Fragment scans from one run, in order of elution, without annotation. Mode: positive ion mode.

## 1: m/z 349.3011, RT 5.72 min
m/z (Th),Relative
89.057,337
133.080,231
134.090,215
170.111,195
177.081,188
195.122,1000
196.129,320
199.205,188
262.247,221
277.195,191

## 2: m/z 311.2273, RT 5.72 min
m/z (Th),Relative
99.039,101
139.112,110
167.097,106
179.109,110
189.105,127
211.173,84
293.207,1000
294.214,263
296.127,69
309.209,78

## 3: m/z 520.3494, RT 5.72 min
m/z (Th),Relative
104.109,445
173.130,425
184.067,972
235.111,393
517.251,373
517.292,1000
517.380,659
518.260,595
518.296,694
518.394,516

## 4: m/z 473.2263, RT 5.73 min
m/z (Th),Relative
125.088,206
133.079,298
196.111,168
236.138,285
239.147,280
243.234,235
393.325,1000
394.321,520
465.282,168
471.286,238

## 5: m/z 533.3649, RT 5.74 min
m/z (Th),Relative
163.150,437
215.153,417
333.150,487
355.224,432
359.219,462
363.295,1000
447.267,412
517.366,568
531.326,714
531.379,548

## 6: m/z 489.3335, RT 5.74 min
m/z (Th),Relative
93.070,26
165.133,30
239.153,47
349.278,32
393.325,92
410.340,74
411.343,47
473.337,30
487.320,43
489.339,1000

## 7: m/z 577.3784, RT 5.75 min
m/z (Th),Relative
151.031,446
173.093,520
210.117,627
235.179,706
275.120,881
319.172,508
463.289,604
575.274,1000
575.314,672
575.350,729

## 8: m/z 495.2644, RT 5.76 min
m/z (Th),Relative
184.073,102
415.304,1000
416.305,262

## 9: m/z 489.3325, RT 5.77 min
m/z (Th),Relative
151.110,47
177.110,71
273.162,38
393.313,271
410.324,161
410.364,163
411.353,98
487.207,47
487.338,74
489.328,1000

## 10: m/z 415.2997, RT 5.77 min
m/z (Th),Relative
116.076,735
133.078,894
167.048,868
189.158,646
354.212,602
369.159,690
396.311,912
396.335,974
413.237,620
413.356,1000

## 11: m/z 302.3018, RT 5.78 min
m/z (Th),Relative
95.072,118
97.095,113
125.098,161
129.093,124
254.284,105
255.228,118
261.165,109
284.294,316
300.294,139
302.301,1000

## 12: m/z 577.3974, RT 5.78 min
m/z (Th),Relative
135.087,352
188.164,356
213.136,421
401.272,583
415.286,481
499.326,398
574.329,361
575.302,1000
575.334,704
575.385,537

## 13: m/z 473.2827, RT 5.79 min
m/z (Th),Relative
89.065,100
133.094,218
177.126,135
239.148,172
239.173,198
243.234,88
393.308,759
393.347,1000
394.318,224
394.352,106

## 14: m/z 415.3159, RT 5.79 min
m/z (Th),Relative
105.034,753
109.109,680
125.063,784
167.117,670
189.106,825
216.069,763
258.141,938
332.299,743
378.330,722
396.307,1000

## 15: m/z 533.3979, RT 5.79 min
m/z (Th),Relative
255.130,57
393.273,90
393.342,77
437.356,148
454.376,188
454.404,172
455.375,54
488.298,60
531.406,82
533.398,1000

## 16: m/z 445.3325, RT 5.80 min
m/z (Th),Relative
105.025,654
161.126,1000
173.167,577
191.163,683
205.165,567
244.167,596
249.204,654
270.216,663
272.214,644
326.316,865

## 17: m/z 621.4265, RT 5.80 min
m/z (Th),Relative
97.064,88
173.105,53
177.135,61
184.073,53
229.167,79
373.247,57
417.285,56
619.349,90
619.409,120
621.420,1000

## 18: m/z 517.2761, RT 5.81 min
m/z (Th),Relative
89.058,91
133.087,194
193.085,81
283.180,142
284.184,68
287.259,67
397.300,93
437.354,1000
438.355,154
515.316,65

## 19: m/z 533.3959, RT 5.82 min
m/z (Th),Relative
133.084,131
149.060,187
223.101,106
283.182,190
437.349,566
454.376,1000
455.375,266
531.307,149
531.348,168
531.372,251

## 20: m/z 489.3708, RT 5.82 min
m/z (Th),Relative
133.089,626
145.104,641
172.064,763
176.108,664
229.190,588
293.200,596
317.206,580
487.239,847
487.293,801
487.349,1000

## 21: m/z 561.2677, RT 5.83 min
m/z (Th),Relative
133.085,32
243.234,17
441.317,75
442.316,17
481.306,39
481.369,110
482.377,29
559.327,24
559.355,20
561.268,1000

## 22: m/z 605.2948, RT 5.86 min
m/z (Th),Relative
239.086,13
371.230,8
485.348,81
486.347,21
502.337,8
525.334,10
525.401,55
526.406,17
603.379,14
605.294,1000

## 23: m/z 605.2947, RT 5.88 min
m/z (Th),Relative
133.084,49
177.113,63
243.233,42
485.349,51
486.347,34
525.399,240
526.397,79
603.321,23
603.380,43
605.294,1000

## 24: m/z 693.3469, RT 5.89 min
m/z (Th),Relative
399.179,11
573.395,121
574.400,38
575.408,11
591.410,13
592.405,13
593.408,23
613.454,27
691.398,13
693.346,1000

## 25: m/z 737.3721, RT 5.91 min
m/z (Th),Relative
177.114,10
349.249,10
617.422,64
618.435,37
635.430,11
636.434,26
637.443,42
657.472,42
658.479,14
737.373,1000

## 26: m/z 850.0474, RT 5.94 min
m/z (Th),Relative
184.075,146
563.962,95
655.966,104
675.995,87
767.513,457
768.513,306
807.997,1000
808.998,313
847.468,86
850.045,364

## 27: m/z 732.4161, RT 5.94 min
m/z (Th),Relative
165.134,76
223.129,100
257.152,88
635.438,1000
636.437,449
637.442,143
651.419,101
712.456,91
730.376,78
732.406,105

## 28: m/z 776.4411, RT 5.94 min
m/z (Th),Relative
134.096,49
543.269,47
679.461,1000
680.456,347
681.479,60
693.981,166
736.040,70
760.438,57
773.431,56
774.475,56

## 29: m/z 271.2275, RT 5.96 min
m/z (Th),Relative
97.064,212
97.101,171
109.103,155
147.121,136
208.213,161
211.208,130
217.197,140
253.192,138
254.142,179
271.224,1000

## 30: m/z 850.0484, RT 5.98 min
m/z (Th),Relative
319.932,117
359.952,54
460.985,55
543.967,117
563.965,94
675.983,70
808.005,1000
809.008,167
850.047,542

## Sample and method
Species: Homo sapiens
Mass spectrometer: maXis
Preparation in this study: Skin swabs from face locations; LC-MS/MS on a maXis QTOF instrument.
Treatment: Colgate facial cleanser
Time: day 1, 4 hours after first use
Material: facial skin swab
Data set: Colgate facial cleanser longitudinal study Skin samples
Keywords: Facial cleanser, skin, temporal
